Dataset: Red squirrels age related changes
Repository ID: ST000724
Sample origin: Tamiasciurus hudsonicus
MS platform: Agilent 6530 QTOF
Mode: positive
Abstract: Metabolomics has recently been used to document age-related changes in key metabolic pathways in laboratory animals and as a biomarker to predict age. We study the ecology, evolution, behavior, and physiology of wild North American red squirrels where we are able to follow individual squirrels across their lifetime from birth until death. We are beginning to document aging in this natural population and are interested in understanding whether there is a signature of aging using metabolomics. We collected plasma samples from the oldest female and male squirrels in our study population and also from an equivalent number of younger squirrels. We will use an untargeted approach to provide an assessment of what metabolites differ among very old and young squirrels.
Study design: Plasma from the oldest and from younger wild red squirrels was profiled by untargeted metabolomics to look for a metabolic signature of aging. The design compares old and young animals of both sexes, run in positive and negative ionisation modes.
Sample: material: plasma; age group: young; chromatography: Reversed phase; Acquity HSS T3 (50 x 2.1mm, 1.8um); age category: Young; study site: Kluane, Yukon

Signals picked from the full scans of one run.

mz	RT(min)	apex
429.174	11.64	9.2e3
231.170	11.67	2.4e3
212.069	11.86	1.1e4
191.085	11.86	1.1e4
213.067	11.87	6.8e3
130.065	11.87	4.8e3
131.064	11.87	2.8e3
184.993	11.89	3.7e3
183.100	11.92	4.5e3
143.107	11.92	2.3e3
184.992	12.02	4.3e3
361.143	12.04	2.5e3
408.165	12.08	2.8e3
413.121	12.09	5.0e3
167.070	12.26	2.8e3
209.114	12.26	2.6e3
253.143	12.28	3.6e3
151.075	12.29	9.3e3
183.102	12.33	3.5e3
223.095	12.34	1.2e4
183.100	12.34	4.5e3
165.092	12.34	2.4e3
319.116	12.44	5.9e3
195.101	12.46	8.9e3
155.108	12.48	3.6e3
923.013	12.54	2.7e3
451.155	12.62	2.4e3
235.133	12.63	2.5e3
369.154	12.64	2.7e3
435.250	12.64	2.5e3
184.989	12.67	4.3e3
265.062	12.69	3.2e3
243.078	12.69	2.6e3
126.086	12.77	2.8e3
401.192	12.81	2.7e3
379.212	12.82	2.5e3
401.196	12.82	2.3e3
194.118	12.82	2.3e3
299.112	12.84	5.3e3
175.112	12.86	7.3e3
197.116	12.99	2.3e3
139.111	13.00	2.8e3
143.960	13.03	5.2e3
143.963	13.05	4.9e3
166.086	13.08	4.4e3
207.136	13.16	3.1e3
355.138	13.17	1.0e4
225.111	13.18	9.0e3
314.234	13.18	6.4e3
193.158	13.18	2.4e3
185.118	13.19	4.7e3
409.184	13.19	3.8e3
143.989	13.29	2.3e3
145.955	13.30	2.3e3
166.087	13.32	5.3e3
143.033	13.32	2.4e3
237.111	13.35	3.8e3
359.169	13.39	3.7e3
184.991	13.39	5.1e3
394.208	13.40	2.5e3
97.969	13.42	6.0e3
143.990	13.44	2.4e3
236.129	13.45	5.9e3
258.110	13.45	4.2e3
143.993	13.55	2.3e3
140.995	13.55	2.3e3
361.202	13.60	8.6e3
383.183	13.60	3.6e3
365.121	13.65	7.2e3
121.099	13.65	3.5e3
167.106	13.65	2.8e3
197.117	13.66	2.5e3
237.113	13.67	3.7e3
158.008	13.69	2.6e3
236.072	13.70	1.0e4
214.089	13.70	6.5e3
355.065	13.72	2.4e3
230.049	13.73	1.5e4
97.988	13.73	8.5e3
190.563	13.73	6.6e3
287.048	13.73	6.2e3
189.023	13.73	5.3e3
357.129	13.73	4.3e3
289.051	13.73	3.2e3
227.067	13.73	2.5e3
395.082	13.73	2.4e3
277.041	13.74	1.1e4
151.075	13.74	1.1e4
339.091	13.74	9.2e3
380.118	13.74	7.0e3
235.029	13.74	6.1e3
139.019	13.74	5.3e3
276.055	13.74	4.6e3
396.089	13.74	4.0e3
253.067	13.74	3.9e3
165.091	13.74	2.5e3
355.061	13.74	2.3e3
136.043	13.75	5.7e3
184.988	13.75	4.1e3
187.132	13.75	3.6e3
271.078	13.75	2.3e3
209.115	13.75	7.2e3
180.101	13.76	3.2e3
180.103	13.77	3.3e3
243.101	13.80	2.4e3
143.994	13.87	2.6e3
365.123	13.89	2.6e3
185.117	13.91	3.2e3
225.111	13.92	6.9e3
348.238	13.94	2.4e3
145.955	14.00	2.5e3
747.409	14.05	4.8e3
488.195	14.05	2.4e3
143.960	14.07	5.7e3
399.181	14.15	4.8e3
439.173	14.16	1.1e4
417.191	14.16	3.9e3
383.170	14.31	2.6e3
241.141	14.35	3.7e3
179.104	14.36	2.4e3
248.169	14.38	9.2e3
143.963	14.39	5.6e3
255.106	14.39	2.5e3
139.965	14.44	3.4e3
163.112	14.45	1.3e4
140.994	14.47	2.7e3
143.960	14.54	6.2e3
213.147	14.60	5.2e3
379.211	14.60	3.2e3
349.199	14.60	2.5e3
143.997	14.61	2.7e3
214.181	14.65	5.6e3
236.163	14.65	4.4e3
268.189	14.66	5.4e3
186.985	14.66	2.6e3
253.142	14.67	4.0e3
475.196	14.69	3.2e3
261.111	14.71	1.2e4
149.003	14.71	3.3e3
601.247	14.72	3.9e3
140.994	14.76	2.4e3
358.259	14.78	2.5e3
191.164	14.80	5.3e3
115.111	14.80	2.4e3
265.106	14.80	5.6e3
59.050	14.80	3.5e3
115.113	14.80	3.2e3
245.079	14.81	1.2e4
149.021	14.81	7.8e3
223.099	14.81	5.0e3
276.093	14.84	3.2e3
383.269	14.85	5.2e3
119.050	14.85	5.1e3
74.097	14.85	4.4e3
216.195	14.85	3.0e3
238.179	14.85	3.3e3
136.059	14.86	2.7e3
158.007	14.93	3.5e3
186.987	14.99	2.5e3
207.135	14.99	2.5e3
131.937	14.99	2.3e3
140.993	15.03	2.5e3
535.253	15.04	2.9e3
149.004	15.04	2.8e3
301.217	15.05	4.2e3
199.134	15.10	2.4e3
239.129	15.11	4.0e3
233.152	15.13	6.8e3
202.217	15.15	1.3e4
223.099	15.15	3.7e3
184.990	15.16	6.4e3
177.055	15.16	6.0e3
246.082	15.16	2.8e3
363.216	15.17	3.4e3
129.983	15.18	2.5e3
253.144	15.21	7.3e3
347.186	15.21	4.6e3
213.149	15.22	4.1e3
253.142	15.23	8.0e3
361.202	15.24	3.0e3
172.977	15.30	1.4e4
360.114	15.33	5.2e3
364.201	15.33	3.4e3
187.096	15.34	3.7e3
344.244	15.35	5.6e3
186.986	15.35	2.5e3
439.174	15.38	4.4e3
143.963	15.41	6.2e3
180.136	15.43	1.1e4
255.157	15.46	3.0e3
143.960	15.48	6.5e3
328.248	15.49	5.4e3
293.139	15.51	3.0e3
271.155	15.52	2.8e3
207.136	15.55	3.5e3
143.994	15.57	2.9e3
233.151	15.59	2.9e3
347.222	15.60	1.4e4
369.204	15.61	7.2e3
201.091	15.71	2.9e3
